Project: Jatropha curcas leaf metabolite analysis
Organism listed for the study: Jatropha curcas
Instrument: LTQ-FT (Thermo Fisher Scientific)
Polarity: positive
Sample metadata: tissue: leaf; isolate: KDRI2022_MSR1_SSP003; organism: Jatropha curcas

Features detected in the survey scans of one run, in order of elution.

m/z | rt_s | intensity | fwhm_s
553.930 | 1595 | 7.5e3 | 40
415.198 | 1595 | 6.8e3 | 13
405.459 | 1595 | 6.2e3 | 14
405.208 | 1595 | 5.8e3 | 13
625.046 | 1595 | 4.7e3 | 28
453.128 | 1595 | 3.6e3 | 10
531.100 | 1595 | 3.6e3 | 23
619.164 | 1595 | 3.5e3 | 24
324.207 | 1595 | 3.2e3 | 19
391.285 | 1595 | 3.1e3 | 33
451.131 | 1599 | 9.1e3 | 9
923.223 | 1599 | 6.2e3 | 18
495.088 | 1599 | 5.9e3 | 17
225.563 | 1599 | 5.4e3 | 9
563.075 | 1599 | 4.9e3 | 28
225.560 | 1599 | 4.7e3 | 15
727.209 | 1599 | 4.6e3 | 12
465.103 | 1599 | 4.2e3 | 7
473.114 | 1599 | 3.4e3 | 14
939.189 | 1599 | 2.9e3 | 12
619.029 | 1599 | 2.9e3 | 25
1035.474 | 1599 | 2.8e3 | 18
451.110 | 1601 | 2.0e4 | 23
433.113 | 1601 | 1.7e4 | 21
565.156 | 1601 | 1.6e4 | 10
530.097 | 1601 | 1.4e4 | 25
540.947 | 1601 | 9.6e3 | 58
304.634 | 1601 | 7.5e3 | 17
473.090 | 1601 | 7.3e3 | 22
587.137 | 1601 | 6.0e3 | 10
557.058 | 1601 | 5.9e3 | 23
470.097 | 1601 | 4.4e3 | 17
1059.398 | 1601 | 3.8e3 | 22
541.093 | 1601 | 3.0e3 | 22
433.100 | 1601 | 2.7e3 | 25
451.118 | 1603 | 1.9e4 | 25
271.189 | 1603 | 1.5e4 | 9
286.066 | 1603 | 1.1e4 | 21
535.076 | 1603 | 9.7e3 | 23
208.039 | 1603 | 6.3e3 | 25
473.100 | 1603 | 6.1e3 | 20
225.562 | 1603 | 5.8e3 | 17
225.558 | 1603 | 4.8e3 | 18
812.420 | 1603 | 4.4e3 | 22
359.756 | 1603 | 3.7e3 | 25
286.063 | 1603 | 2.7e3 | 25
309.004 | 1605 | 6.9e3 | 30
286.060 | 1605 | 3.2e3 | 25
208.038 | 1605 | 3.0e3 | 41
821.391 | 1607 | 3.2e3 | 36
822.395 | 1608 | 3.2e3 | 23
605.141 | 1610 | 3.9e3 | 9
832.900 | 1610 | 2.8e3 | 19
579.150 | 1611 | 1.8e4 | 11
540.947 | 1611 | 1.2e4 | 22
363.079 | 1611 | 1.1e4 | 6
689.103 | 1611 | 6.3e3 | 9
605.126 | 1611 | 5.8e3 | 9
415.449 | 1611 | 5.7e3 | 18
1103.704 | 1611 | 4.2e3 | 16
611.216 | 1611 | 3.0e3 | 22
271.188 | 1613 | 2.1e4 | 16
867.215 | 1613 | 1.2e4 | 14
491.336 | 1613 | 8.5e3 | 52
309.004 | 1613 | 6.7e3 | 19
405.196 | 1613 | 5.8e3 | 29
622.167 | 1613 | 5.7e3 | 6
405.459 | 1613 | 5.6e3 | 18
867.198 | 1613 | 4.7e3 | 19
266.233 | 1613 | 4.2e3 | 39
405.447 | 1613 | 4.0e3 | 26
405.710 | 1613 | 3.1e3 | 8
229.141 | 1613 | 3.1e3 | 17
867.165 | 1613 | 2.9e3 | 11
641.271 | 1613 | 2.9e3 | 31
553.262 | 1614 | 1.3e4 | 22
553.931 | 1616 | 5.6e3 | 28
843.456 | 1616 | 3.3e3 | 22
304.641 | 1618 | 1.1e4 | 31
304.634 | 1618 | 9.0e3 | 40
382.029 | 1618 | 7.2e3 | 21
405.208 | 1618 | 6.8e3 | 28
610.212 | 1618 | 6.1e3 | 13
405.459 | 1618 | 5.4e3 | 6
405.447 | 1618 | 4.8e3 | 37
611.277 | 1618 | 3.5e3 | 50
818.414 | 1618 | 3.2e3 | 17
203.096 | 1618 | 2.8e3 | 14
203.425 | 1618 | 2.7e3 | 26
236.184 | 1619 | 1.5e4 | 48
381.036 | 1619 | 9.4e3 | 21
612.290 | 1619 | 3.5e3 | 14
415.449 | 1619 | 3.4e3 | 19
832.398 | 1619 | 3.2e3 | 16
236.186 | 1619 | 2.6e3 | 26
1155.279 | 1622 | 3.6e3 | 13
814.973 | 1626 | 3.5e3 | 22
812.993 | 1627 | 8.5e3 | 17
541.282 | 1627 | 4.2e3 | 16
1125.602 | 1627 | 3.6e3 | 25
818.968 | 1627 | 3.5e3 | 17
311.995 | 1629 | 1.6e4 | 41
304.641 | 1629 | 8.4e3 | 17
380.042 | 1630 | 3.8e3 | 13
305.136 | 1632 | 4.2e3 | 18
208.039 | 1633 | 6.6e3 | 25
378.045 | 1633 | 3.9e3 | 18
671.091 | 1635 | 5.7e3 | 15
562.342 | 1635 | 4.1e3 | 121
584.622 | 1636 | 8.7e3 | 7
283.078 | 1636 | 5.7e3 | 12
1093.494 | 1636 | 5.2e3 | 9
405.459 | 1636 | 5.2e3 | 25
584.106 | 1638 | 1.5e4 | 9
363.595 | 1638 | 1.3e4 | 9
282.583 | 1638 | 1.3e4 | 9
1129.220 | 1638 | 1.1e4 | 6
1173.268 | 1638 | 1.1e4 | 9
282.569 | 1638 | 1.1e4 | 12
1129.273 | 1638 | 1.0e4 | 7
655.125 | 1638 | 8.5e3 | 13
1167.252 | 1638 | 8.1e3 | 9
649.098 | 1638 | 7.4e3 | 7
866.153 | 1638 | 6.3e3 | 6
547.145 | 1639 | 1.9e4 | 7
609.120 | 1639 | 1.5e4 | 13
595.166 | 1639 | 1.4e4 | 10
293.572 | 1639 | 1.4e4 | 10
1151.198 | 1639 | 1.3e4 | 9
343.073 | 1639 | 1.1e4 | 10
381.035 | 1639 | 9.2e3 | 7
665.081 | 1639 | 8.5e3 | 9
343.078 | 1639 | 8.4e3 | 12
359.749 | 1639 | 7.8e3 | 12
677.107 | 1639 | 7.6e3 | 9
405.196 | 1639 | 7.3e3 | 25
529.135 | 1639 | 6.4e3 | 9
229.141 | 1639 | 6.1e3 | 9
608.267 | 1639 | 5.7e3 | 10
405.208 | 1639 | 5.7e3 | 21
811.877 | 1639 | 4.8e3 | 16
611.262 | 1639 | 4.0e3 | 21
298.189 | 1639 | 3.3e3 | 39
249.206 | 1641 | 9.1e3 | 9
649.080 | 1641 | 8.6e3 | 10
1092.490 | 1641 | 8.3e3 | 9
266.233 | 1641 | 3.4e3 | 11
359.756 | 1642 | 4.6e3 | 20
536.228 | 1644 | 1.3e4 | 8
469.354 | 1647 | 1.2e4 | 11
381.036 | 1647 | 7.2e3 | 11
236.180 | 1647 | 5.5e3 | 28
271.183 | 1647 | 4.9e3 | 80
236.184 | 1649 | 1.4e4 | 23
539.549 | 1649 | 3.8e3 | 25
1124.649 | 1650 | 8.1e3 | 173
541.281 | 1650 | 4.5e3 | 19
311.001 | 1650 | 3.3e3 | 6
815.993 | 1653 | 8.3e3 | 36
570.827 | 1653 | 4.2e3 | 28
795.335 | 1655 | 7.1e3 | 8
405.196 | 1658 | 5.4e3 | 8
814.989 | 1660 | 2.1e4 | 41
307.994 | 1660 | 1.6e4 | 531
816.970 | 1660 | 7.1e3 | 36
305.136 | 1660 | 5.8e3 | 28
819.987 | 1660 | 4.7e3 | 36
411.199 | 1660 | 4.1e3 | 5
822.911 | 1660 | 2.9e3 | 27
540.612 | 1661 | 1.2e4 | 30
304.634 | 1661 | 8.3e3 | 16
553.930 | 1661 | 6.5e3 | 22
610.212 | 1661 | 5.9e3 | 41
816.942 | 1661 | 5.0e3 | 41
820.980 | 1661 | 4.6e3 | 36
816.987 | 1663 | 2.1e4 | 43
541.281 | 1663 | 4.4e3 | 9
579.271 | 1663 | 3.5e3 | 16
1155.278 | 1663 | 2.7e3 | 17
271.188 | 1664 | 2.0e4 | 20
304.641 | 1664 | 1.2e4 | 35
249.206 | 1664 | 8.7e3 | 56
309.004 | 1664 | 7.3e3 | 17
405.459 | 1664 | 6.9e3 | 35
405.196 | 1664 | 5.5e3 | 19
266.233 | 1664 | 5.4e3 | 48
298.189 | 1664 | 4.5e3 | 6
539.596 | 1664 | 4.3e3 | 22
818.939 | 1664 | 3.8e3 | 33
310.995 | 1664 | 3.5e3 | 11
213.018 | 1664 | 3.3e3 | 17
743.033 | 1664 | 3.1e3 | 13
812.976 | 1666 | 3.1e3 | 30
822.410 | 1667 | 6.5e3 | 39
389.217 | 1667 | 5.4e3 | 16
813.995 | 1667 | 2.7e3 | 20
304.634 | 1669 | 8.5e3 | 19
411.199 | 1669 | 7.7e3 | 13
305.142 | 1669 | 5.9e3 | 45
631.263 | 1669 | 5.8e3 | 39
843.456 | 1669 | 5.1e3 | 14
608.275 | 1669 | 4.3e3 | 29
609.305 | 1669 | 4.0e3 | 44
818.414 | 1669 | 3.1e3 | 31
817.991 | 1671 | 7.0e3 | 39
814.972 | 1671 | 5.5e3 | 38
814.945 | 1671 | 4.5e3 | 39
562.342 | 1671 | 3.8e3 | 50
553.575 | 1672 | 2.7e3 | 27
536.228 | 1675 | 1.7e4 | 16
818.984 | 1675 | 1.3e4 | 38
812.992 | 1675 | 7.6e3 | 41
391.285 | 1675 | 3.0e3 | 31
536.209 | 1675 | 2.7e3 | 12
818.968 | 1677 | 4.2e3 | 33
832.397 | 1677 | 4.2e3 | 19
553.588 | 1677 | 3.5e3 | 28
308.998 | 1677 | 2.7e3 | 17
551.352 | 1678 | 3.5e3 | 51
611.278 | 1678 | 2.8e3 | 32
380.022 | 1680 | 1.6e4 | 491
304.641 | 1680 | 1.1e4 | 31
470.357 | 1680 | 8.7e3 | 14
208.039 | 1680 | 7.7e3 | 34
405.208 | 1680 | 7.3e3 | 21
811.905 | 1680 | 7.2e3 | 42
867.214 | 1680 | 6.3e3 | 11
561.840 | 1680 | 6.2e3 | 47
1103.703 | 1680 | 5.4e3 | 20
570.827 | 1680 | 5.4e3 | 12
415.449 | 1680 | 5.1e3 | 16
541.282 | 1680 | 4.8e3 | 25
1123.726 | 1680 | 4.1e3 | 23
641.271 | 1680 | 4.0e3 | 12
811.877 | 1680 | 3.9e3 | 25
312.998 | 1680 | 3.2e3 | 14
811.443 | 1680 | 2.9e3 | 27
405.214 | 1680 | 2.7e3 | 50
377.047 | 1680 | 2.6e3 | 22
540.613 | 1682 | 1.5e4 | 19
821.407 | 1682 | 1.5e4 | 46
309.991 | 1682 | 1.1e4 | 225
565.134 | 1682 | 8.4e3 | 11
305.136 | 1682 | 5.9e3 | 19
587.129 | 1682 | 5.0e3 | 12
587.114 | 1682 | 4.6e3 | 15
492.339 | 1682 | 3.4e3 | 39
821.391 | 1682 | 3.1e3 | 56
565.148 | 1683 | 5.8e3 | 9
579.141 | 1683 | 4.3e3 | 6
553.931 | 1683 | 3.4e3 | 9
382.029 | 1685 | 6.3e3 | 17
311.001 | 1685 | 5.7e3 | 14
553.262 | 1686 | 1.2e4 | 11
579.127 | 1686 | 4.7e3 | 14
311.995 | 1688 | 1.8e4 | 54
591.265 | 1688 | 1.5e4 | 8
644.285 | 1688 | 1.4e4 | 9
644.302 | 1688 | 1.1e4 | 8
711.239 | 1688 | 8.8e3 | 9
324.634 | 1688 | 4.6e3 | 8
649.241 | 1689 | 1.7e4 | 9
468.582 | 1689 | 1.6e4 | 5
649.259 | 1689 | 1.4e4 | 12
235.545 | 1689 | 8.6e3 | 10
557.171 | 1689 | 6.9e3 | 7
235.541 | 1689 | 6.6e3 | 6
539.543 | 1689 | 4.4e3 | 32
625.266 | 1689 | 2.6e3 | 44
1034.466 | 1691 | 6.8e3 | 14
579.066 | 1691 | 4.4e3 | 18
649.283 | 1691 | 2.8e3 | 8
692.120 | 1692 | 6.4e3 | 9
533.053 | 1692 | 5.1e3 | 13
692.133 | 1694 | 2.1e4 | 9
1057.383 | 1694 | 1.5e4 | 13
1367.293 | 1694 | 1.3e4 | 6
224.553 | 1694 | 1.2e4 | 10
431.097 | 1694 | 9.4e3 | 13
224.548 | 1694 | 6.8e3 | 7
1140.736 | 1694 | 6.8e3 | 6
459.596 | 1694 | 6.3e3 | 10
935.098 | 1694 | 5.4e3 | 10
225.052 | 1694 | 5.2e3 | 13
309.004 | 1694 | 4.9e3 | 10
235.547 | 1694 | 4.4e3 | 11
935.135 | 1694 | 4.0e3 | 9
692.100 | 1694 | 3.2e3 | 10
224.555 | 1695 | 1.5e4 | 12
916.183 | 1695 | 1.3e4 | 7
329.066 | 1695 | 1.2e4 | 12
897.210 | 1695 | 1.0e4 | 7
224.556 | 1695 | 9.6e3 | 12
468.067 | 1695 | 9.1e3 | 10
285.052 | 1695 | 7.5e3 | 15
381.036 | 1695 | 7.4e3 | 9
359.748 | 1695 | 4.9e3 | 12
459.581 | 1695 | 4.8e3 | 9
459.591 | 1695 | 4.5e3 | 10
1057.354 | 1695 | 4.4e3 | 12
224.557 | 1695 | 4.3e3 | 10
236.043 | 1695 | 3.4e3 | 6
536.227 | 1697 | 1.0e4 | 9
235.545 | 1697 | 8.2e3 | 12
471.101 | 1697 | 4.7e3 | 7
229.141 | 1697 | 4.5e3 | 17
539.077 | 1698 | 7.7e3 | 15
285.056 | 1698 | 6.9e3 | 15
311.001 | 1698 | 6.5e3 | 23
405.459 | 1698 | 3.9e3 | 7
324.207 | 1698 | 2.9e3 | 65
271.188 | 1703 | 1.9e4 | 16
541.282 | 1704 | 6.2e3 | 8
815.993 | 1704 | 5.1e3 | 16
266.233 | 1704 | 4.0e3 | 9
304.634 | 1706 | 7.3e3 | 18
405.196 | 1706 | 5.1e3 | 22
821.390 | 1706 | 2.9e3 | 19
304.641 | 1707 | 1.1e4 | 22
822.410 | 1707 | 6.3e3 | 39
1125.654 | 1707 | 3.3e3 | 45
540.593 | 1707 | 2.9e3 | 22
310.995 | 1707 | 2.7e3 | 19
814.989 | 1709 | 1.6e4 | 17
812.992 | 1709 | 6.4e3 | 17
405.447 | 1709 | 5.1e3 | 23
415.448 | 1709 | 4.7e3 | 19
609.304 | 1709 | 4.3e3 | 18
562.342 | 1709 | 4.2e3 | 17
816.971 | 1709 | 4.2e3 | 14
816.943 | 1709 | 3.9e3 | 16
272.191 | 1709 | 3.6e3 | 28
381.026 | 1709 | 2.7e3 | 17
1124.728 | 1709 | 2.7e3 | 54
553.262 | 1711 | 1.5e4 | 20
816.987 | 1711 | 1.5e4 | 16
415.198 | 1711 | 5.7e3 | 19
405.459 | 1711 | 5.3e3 | 20
236.182 | 1711 | 5.0e3 | 28
631.263 | 1711 | 4.8e3 | 16
814.973 | 1711 | 3.9e3 | 14
814.945 | 1711 | 3.4e3 | 14
561.818 | 1711 | 3.3e3 | 177
541.281 | 1712 | 6.1e3 | 11
405.208 | 1712 | 5.9e3 | 28
266.233 | 1712 | 5.7e3 | 25
553.930 | 1714 | 5.3e3 | 20
405.447 | 1718 | 5.2e3 | 11
311.995 | 1720 | 1.6e4 | 11
311.001 | 1722 | 8.0e3 | 9
553.575 | 1722 | 3.3e3 | 15
271.188 | 1723 | 2.0e4 | 37
533.053 | 1723 | 1.1e4 | 9
539.640 | 1723 | 4.3e3 | 14
229.141 | 1723 | 4.0e3 | 17
224.555 | 1724 | 1.4e4 | 12
224.554 | 1724 | 1.3e4 | 11
1057.383 | 1724 | 1.3e4 | 14
897.190 | 1724 | 1.2e4 | 8
304.641 | 1724 | 1.1e4 | 25
919.135 | 1724 | 1.1e4 | 9
897.158 | 1724 | 1.1e4 | 8
919.170 | 1724 | 1.1e4 | 9
1034.466 | 1724 | 1.0e4 | 11
585.081 | 1724 | 9.7e3 | 14
305.571 | 1724 | 9.6e3 | 8
1367.290 | 1724 | 9.6e3 | 8
468.082 | 1724 | 9.5e3 | 11
224.549 | 1724 | 7.2e3 | 15
534.099 | 1724 | 6.3e3 | 9
329.066 | 1724 | 5.8e3 | 8
359.745 | 1724 | 5.1e3 | 20
488.595 | 1724 | 5.1e3 | 9
359.752 | 1724 | 5.0e3 | 11
225.052 | 1724 | 4.4e3 | 9
249.202 | 1724 | 4.2e3 | 11
203.096 | 1724 | 3.1e3 | 30
981.163 | 1726 | 1.4e4 | 9
208.039 | 1726 | 7.9e3 | 52
224.552 | 1727 | 1.6e4 | 15
539.077 | 1727 | 7.8e3 | 17
579.066 | 1727 | 6.2e3 | 11
533.070 | 1727 | 3.8e3 | 8
551.352 | 1727 | 2.8e3 | 31
379.039 | 1729 | 2.1e4 | 9
224.556 | 1729 | 5.8e3 | 14
468.236 | 1732 | 8.8e3 | 9
405.447 | 1732 | 3.6e3 | 9
236.184 | 1734 | 1.8e4 | 35
304.634 | 1734 | 7.9e3 | 9
309.004 | 1734 | 6.3e3 | 36
611.278 | 1734 | 2.9e3 | 24
811.403 | 1735 | 1.5e4 | 78
681.295 | 1735 | 7.1e3 | 19
415.449 | 1735 | 6.0e3 | 16
272.191 | 1735 | 4.5e3 | 13
676.339 | 1735 | 4.4e3 | 11
298.189 | 1735 | 3.8e3 | 33
553.588 | 1735 | 3.7e3 | 21
1118.639 | 1735 | 2.9e3 | 25
